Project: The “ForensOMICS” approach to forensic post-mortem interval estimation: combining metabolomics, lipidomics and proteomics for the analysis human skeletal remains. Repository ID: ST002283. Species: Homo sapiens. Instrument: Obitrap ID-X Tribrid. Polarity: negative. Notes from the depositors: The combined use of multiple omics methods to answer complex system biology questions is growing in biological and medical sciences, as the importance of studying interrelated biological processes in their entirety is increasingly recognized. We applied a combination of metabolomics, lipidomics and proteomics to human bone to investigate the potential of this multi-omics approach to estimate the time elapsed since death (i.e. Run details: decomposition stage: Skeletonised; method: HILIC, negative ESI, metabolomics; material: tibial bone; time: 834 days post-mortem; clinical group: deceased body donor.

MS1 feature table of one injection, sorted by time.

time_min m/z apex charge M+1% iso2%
11.28 738.695 1.6e5 1 50 14
11.28 728.666 9.5e4 - - -
11.28 729.671 7.5e4 1 52 -
11.28 755.686 3.6e4 - - -
11.29 887.839 8.7e4 - - -
11.30 820.734 3.2e4 1 57 -
11.31 919.792 3.0e4 1 55 -
11.32 826.747 1.0e5 1 46 24
11.32 816.718 7.3e4 1 63 45
11.32 888.843 4.2e4 - - -
11.34 1034.676 4.3e4 - - -
11.34 847.769 3.8e4 1 63 -
11.34 858.559 2.8e4 - - -
11.34 872.731 2.8e4 - - -
11.34 822.610 1.3e5 - - -
11.34 823.616 1.1e5 - - -
11.34 855.557 5.7e4 - - -
11.35 741.710 3.9e4 - - -
11.35 1104.875 3.3e4 - - -
11.35 830.535 3.0e4 - - -
11.37 716.698 6.0e4 - - -
11.37 812.731 5.3e4 - - -
11.37 768.705 3.4e4 - - -
11.38 782.721 6.6e4 1 68 -
11.38 1044.698 6.3e4 - - -
11.38 772.692 4.8e4 1 51 44
11.38 791.634 4.4e4 - - -
11.38 857.557 4.1e4 - - -
11.38 793.630 2.9e4 - - -
11.39 824.618 5.1e4 - - -
11.39 813.731 4.7e4 - - -
11.39 802.703 3.8e4 1 54 -
11.40 715.695 8.8e4 - - -
11.40 905.602 2.9e4 - - -
11.41 796.737 1.5e5 1 61 16
11.41 856.560 4.6e4 - - -
11.41 689.679 3.7e4 1 57 -
11.41 377.243 2.8e4 - - -
11.42 786.708 1.4e5 1 59 38
11.42 1046.700 3.0e4 - - -
11.42 933.573 2.9e4 1 64 -
11.45 750.695 7.9e4 1 54 -
11.45 800.592 3.1e4 - - -
11.46 740.667 5.6e4 1 56 -
11.47 833.652 1.5e5 - - -
11.47 845.633 5.6e4 1 48 -
11.47 908.640 3.5e4 - - -
11.47 832.656 3.4e4 - - -
11.49 853.605 3.1e4 - - -
11.50 835.652 4.0e4 - - -
11.53 946.610 2.8e4 - - -
11.53 822.751 4.1e4 - - -
11.53 876.611 3.7e4 - - -
11.53 1053.796 2.7e4 - - -
11.55 901.855 4.7e4 1 91 -
11.55 812.723 2.9e4 - - -
11.61 752.711 8.3e4 1 71 -
11.61 786.707 5.5e4 - - -
11.61 787.711 4.6e4 1 60 -
11.61 628.871 3.0e4 - - -
11.62 796.736 9.2e4 1 55 -
11.62 742.682 6.2e4 1 46 47
11.62 957.646 4.8e4 1 45 -
11.65 793.608 3.1e4 - - -
11.67 836.768 4.6e4 1 56 -
11.67 440.284 4.1e4 - - -
11.67 377.243 2.9e4 - - -
11.68 792.742 3.5e4 1 56 -
11.68 754.682 3.0e4 1 66 -
11.69 826.740 3.4e4 - - -
11.69 764.711 3.0e4 - - -
11.71 1029.809 3.2e4 1 68 -
11.74 1026.688 2.8e4 - - -
11.75 729.580 3.4e4 1 71 -
11.75 811.669 3.3e4 - - -
11.76 839.613 3.2e4 - - -
11.77 915.871 9.4e4 1 70 21
11.79 827.583 1.0e5 - - -
11.79 834.655 9.9e4 - - -
11.79 847.667 6.3e4 - - -
11.79 1045.700 4.6e4 1 64 -
11.79 901.637 3.0e4 - - -
11.80 987.693 6.4e4 - - -
11.80 856.737 4.5e4 1 79 -
11.80 998.686 4.4e4 - - -
11.80 846.707 3.7e4 - - -
11.83 937.699 3.9e4 - - -
11.83 1088.746 2.8e4 - - -
11.84 852.603 5.3e4 - - -
11.84 766.726 3.7e4 - - -
11.84 770.746 3.4e4 - - -
11.84 1193.925 2.9e4 - - -
11.85 756.697 2.9e4 1 76 -
11.86 810.752 3.9e4 - - -
11.86 800.724 2.9e4 - - -
11.87 743.726 1.2e5 1 54 15
11.87 769.741 5.3e4 - - -
11.89 780.741 4.6e4 - - -
11.89 896.580 3.9e4 - - -
11.93 778.727 6.6e4 1 43 -
11.93 895.578 5.1e4 - - -
11.93 768.698 2.8e4 - - -
11.93 769.702 2.7e4 - - -
11.94 717.710 3.4e4 1 58 -
11.96 764.775 2.8e4 - - -
11.98 645.852 2.8e4 - - -
12.00 786.840 4.3e4 - - -
12.01 929.886 2.7e4 - - -
12.04 838.615 9.0e4 - - -
12.04 377.243 3.2e4 - - -
12.04 729.721 2.8e4 - - -
12.08 1087.748 3.7e4 1 61 -
12.09 770.713 4.0e4 1 64 40
12.09 824.767 3.9e4 1 64 -
12.10 826.586 1.2e5 - - -
12.10 780.742 6.5e4 1 59 -
12.10 936.696 4.8e4 - - -
12.10 940.628 2.8e4 - - -
12.10 949.589 2.7e4 - - -
12.14 945.645 1.3e5 1 73 -
12.14 904.601 5.8e4 - - -
12.14 1077.834 4.3e4 - - -
12.14 999.686 3.8e4 - - -
12.14 982.676 3.2e4 - - -
12.14 1006.798 3.0e4 1 57 -
12.15 820.774 2.9e4 1 74 -
12.16 409.289 5.3e4 - - -
12.17 849.628 3.2e4 - - -
12.18 825.584 1.6e5 - - -
12.20 903.599 6.7e4 - - -
12.20 1091.843 5.5e4 1 74 68
12.20 1005.795 4.2e4 - - -
12.20 692.778 3.0e4 - - -
12.22 828.584 5.6e4 - - -
12.23 894.649 1.1e5 - - -
12.23 838.781 3.8e4 - - -
12.24 913.678 4.0e4 - - -
12.24 828.753 2.8e4 - - -
12.25 977.757 1.2e5 - - -
12.25 439.281 9.6e4 - - -
12.25 1109.854 3.0e4 - - -
12.26 484.328 5.0e4 - - -
12.26 947.647 4.8e4 - - -
12.26 1049.796 4.6e4 1 87 -
12.26 980.759 4.4e4 1 48 -
12.27 895.652 6.3e4 - - -
12.27 1051.796 5.2e4 - - -
12.27 988.695 4.8e4 - - -
12.27 991.637 4.3e4 - - -
12.27 1094.844 3.5e4 - - -
12.27 1086.746 3.4e4 - - -
12.29 978.760 9.3e4 1 77 -
12.29 1070.729 2.8e4 1 64 -
12.29 527.287 2.8e4 - - -
12.30 912.678 7.8e4 - - -
12.30 916.669 4.3e4 - - -
12.30 896.652 3.6e4 - - -
12.32 939.627 6.3e4 - - -
12.32 997.683 4.9e4 - - -
12.32 848.669 4.6e4 - - -
12.32 1078.836 3.7e4 - - -
12.33 797.772 7.5e4 1 56 24
12.36 771.757 1.1e5 1 63 -
12.40 806.757 3.7e4 1 49 -
12.44 359.260 3.5e4 - - -
12.45 745.741 3.4e4 - - -
12.49 848.809 3.2e4 - - -
12.52 760.764 2.8e4 - - -
12.54 757.752 4.1e4 - - -
12.54 823.618 3.7e4 1 53 -
12.54 758.755 3.3e4 1 50 -
12.55 772.795 2.8e4 - - -
12.56 870.631 1.4e5 - - -
12.57 808.772 3.4e4 1 50 -
12.57 1109.854 2.8e4 - - -
12.58 484.328 3.9e4 - - -
12.60 1049.797 4.9e4 - - -
12.61 1101.996 3.9e4 1 94 -
12.61 785.772 3.0e4 1 67 -
12.61 762.454 2.8e4 - - -
12.62 937.626 1.3e5 1 78 -
12.62 912.678 9.2e4 - - -
12.62 770.794 4.5e4 - - -
12.62 798.592 4.2e4 - - -
12.62 441.279 3.7e4 - - -
12.62 1128.012 3.3e4 - - -
12.63 796.594 8.6e4 - - -
12.63 754.547 5.6e4 - - -
12.63 650.366 4.0e4 1 43 -
12.66 681.505 3.8e4 - - -
12.66 896.652 3.8e4 - - -
12.66 452.311 3.3e4 - - -
12.67 483.326 1.0e5 - - -
12.67 873.607 7.7e4 1 68 -
12.67 988.695 4.9e4 - - -
12.67 832.563 4.8e4 - - -
12.67 509.350 4.1e4 - - -
12.68 945.645 1.3e5 1 75 50
12.68 881.661 8.9e4 - - -
12.68 1026.688 3.2e4 1 89 72
